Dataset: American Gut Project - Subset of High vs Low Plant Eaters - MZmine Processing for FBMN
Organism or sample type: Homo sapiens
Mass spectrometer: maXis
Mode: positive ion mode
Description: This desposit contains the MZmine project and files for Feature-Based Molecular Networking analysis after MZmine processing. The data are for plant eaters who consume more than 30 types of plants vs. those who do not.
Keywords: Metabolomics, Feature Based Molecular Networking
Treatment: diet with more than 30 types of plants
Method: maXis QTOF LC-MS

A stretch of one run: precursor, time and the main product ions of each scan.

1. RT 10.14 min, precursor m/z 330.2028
trace, up to 5%:
207.0869	232.8641
minor, 5 to 25%:
83.0599	107.0620	108.0624	148.0857	166.1069	190.0960	208.1262	208.1615	227.2018	230.1475	231.1239	246.8914	276.8772	289.1871	294.2405
major, 25 to 60%:
124.0857	330.2065
dominant, over 60%:
165.1108	207.1236

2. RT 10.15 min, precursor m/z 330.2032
minor, 5 to 25%:
84.0653	125.0710	142.9431	165.0857	174.0753	188.9118	189.1133	214.8786	216.9108	221.0960	230.1460	236.8858	238.1419	244.8833	267.2230	278.1317	304.1575	308.8996	330.2044
major, 25 to 60%:
165.1114
dominant, over 60%:
124.0876	207.1252

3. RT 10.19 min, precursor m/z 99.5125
minor, 5 to 25%:
87.0033	89.5088	89.9475
major, 25 to 60%:
88.5020	99.5128
dominant, over 60%:
97.0087

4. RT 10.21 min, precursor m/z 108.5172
major, 25 to 60%:
88.0049	94.8943	95.0098	97.0084	100.0163
dominant, over 60%:
106.0137

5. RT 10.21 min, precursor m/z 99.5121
trace, up to 5%:
77.9968	88.9990
minor, 5 to 25%:
83.9946	87.0005	88.0046	92.9476	96.0088	97.1184	98.0066
dominant, over 60%:
97.0084

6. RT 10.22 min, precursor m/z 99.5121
trace, up to 5%:
79.9942
minor, 5 to 25%:
74.9414	83.9977	90.0023	93.0017	96.9273	97.0786	98.0074
major, 25 to 60%:
87.0032	88.0038	96.0112
dominant, over 60%:
97.0089

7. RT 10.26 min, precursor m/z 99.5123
trace, up to 5%:
77.9956	82.9928	88.9918	89.9496	90.9467	98.0067
minor, 5 to 25%:
88.0023	88.0237
major, 25 to 60%:
87.0036
dominant, over 60%:
96.0094	97.0103

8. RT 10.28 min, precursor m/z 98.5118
trace, up to 5%:
95.0526
minor, 5 to 25%:
75.9800	79.0174	86.0076	86.0302	88.0056	90.9515	95.0115
major, 25 to 60%:
97.0077
dominant, over 60%:
87.0042	96.0066

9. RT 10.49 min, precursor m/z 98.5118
trace, up to 5%:
77.9956
minor, 5 to 25%:
86.0039	97.0108
dominant, over 60%:
87.0039	96.0099

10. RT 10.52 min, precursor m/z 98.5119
minor, 5 to 25%:
88.9514
major, 25 to 60%:
76.9987	90.9482	95.0102	96.0088
dominant, over 60%:
87.0050

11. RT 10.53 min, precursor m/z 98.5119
minor, 5 to 25%:
82.9944	90.9451	95.0108
major, 25 to 60%:
87.0029
dominant, over 60%:
96.0078

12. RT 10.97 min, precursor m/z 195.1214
minor, 5 to 25%:
103.9529
major, 25 to 60%:
114.9797	125.9584	131.9795	136.0457	141.9686	142.9829	163.9414	184.9657	190.9862
dominant, over 60%:
133.0835	135.0451

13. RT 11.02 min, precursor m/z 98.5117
minor, 5 to 25%:
77.9998	96.0061	96.0588
major, 25 to 60%:
90.9472
dominant, over 60%:
87.0033

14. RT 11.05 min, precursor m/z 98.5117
minor, 5 to 25%:
90.9459
dominant, over 60%:
87.0049	96.0082

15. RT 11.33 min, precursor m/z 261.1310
trace, up to 5%:
240.1207
minor, 5 to 25%:
131.0851	138.9885	157.1042	170.0223	170.9362	195.9625	220.1043	226.1272	237.8586	238.1826	239.0062
dominant, over 60%:
261.1288

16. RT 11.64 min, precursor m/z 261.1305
minor, 5 to 25%:
158.9065	238.8759	259.1065
dominant, over 60%:
261.1305

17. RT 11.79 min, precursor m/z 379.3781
trace, up to 5%:
123.1141
minor, 5 to 25%:
99.0788	110.0697	113.0883	155.0092	185.1085	195.1257	297.2531	315.2315	379.3803
dominant, over 60%:
112.0856

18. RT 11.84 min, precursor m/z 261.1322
dominant, over 60%:
217.0981

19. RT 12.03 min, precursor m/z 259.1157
trace, up to 5%:
200.0808	206.0256	243.1343	257.3012
minor, 5 to 25%:
85.1008	146.8739	208.9048	212.2368	240.2402	240.2740	257.2652	257.3242
dominant, over 60%:
259.1142

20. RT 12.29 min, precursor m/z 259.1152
trace, up to 5%:
226.8930
minor, 5 to 25%:
105.0649	116.9461	122.9213	142.9660	144.9812	176.1183	240.2693	241.1185	241.2651	252.9470	257.2473
dominant, over 60%:
259.1132

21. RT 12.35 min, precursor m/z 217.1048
minor, 5 to 25%:
144.9846	151.9338
dominant, over 60%:
217.1041

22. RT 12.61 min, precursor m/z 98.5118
minor, 5 to 25%:
95.0133	96.0970
major, 25 to 60%:
86.0062	90.9476
dominant, over 60%:
87.0060	96.0097

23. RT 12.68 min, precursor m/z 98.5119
minor, 5 to 25%:
93.0081	95.0118	95.1165	95.9793
major, 25 to 60%:
87.0023	97.0090
dominant, over 60%:
96.0095

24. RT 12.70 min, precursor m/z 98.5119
minor, 5 to 25%:
74.9396	76.9984	86.0068	88.0042	88.9496	90.9463	95.0090	96.8591
major, 25 to 60%:
97.0095
dominant, over 60%:
87.0037	96.0084

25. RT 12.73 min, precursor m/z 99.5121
trace, up to 5%:
97.0704	97.1077
minor, 5 to 25%:
78.0006	82.9949	87.0676	88.0059	95.9883	98.0067
dominant, over 60%:
87.0032	96.0095	97.0091

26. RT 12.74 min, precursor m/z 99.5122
trace, up to 5%:
88.9985	89.9480	90.0082	90.9447	96.0847
minor, 5 to 25%:
78.9991	88.0058	98.0058
major, 25 to 60%:
87.0054
dominant, over 60%:
96.0098	97.0094

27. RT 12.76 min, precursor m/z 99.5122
minor, 5 to 25%:
77.9984	78.9988	87.0775	88.0039	90.0464	90.9494	98.0054
major, 25 to 60%:
88.0217
dominant, over 60%:
87.0034	96.0085	97.0096

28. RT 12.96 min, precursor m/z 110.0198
minor, 5 to 25%:
105.0120	106.0176
major, 25 to 60%:
99.9484
dominant, over 60%:
87.0041	96.0091

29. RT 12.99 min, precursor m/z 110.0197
trace, up to 5%:
90.9460
minor, 5 to 25%:
88.9524	95.0148	97.0099	99.0143	99.9493	105.0168
major, 25 to 60%:
96.0099
dominant, over 60%:
87.0050
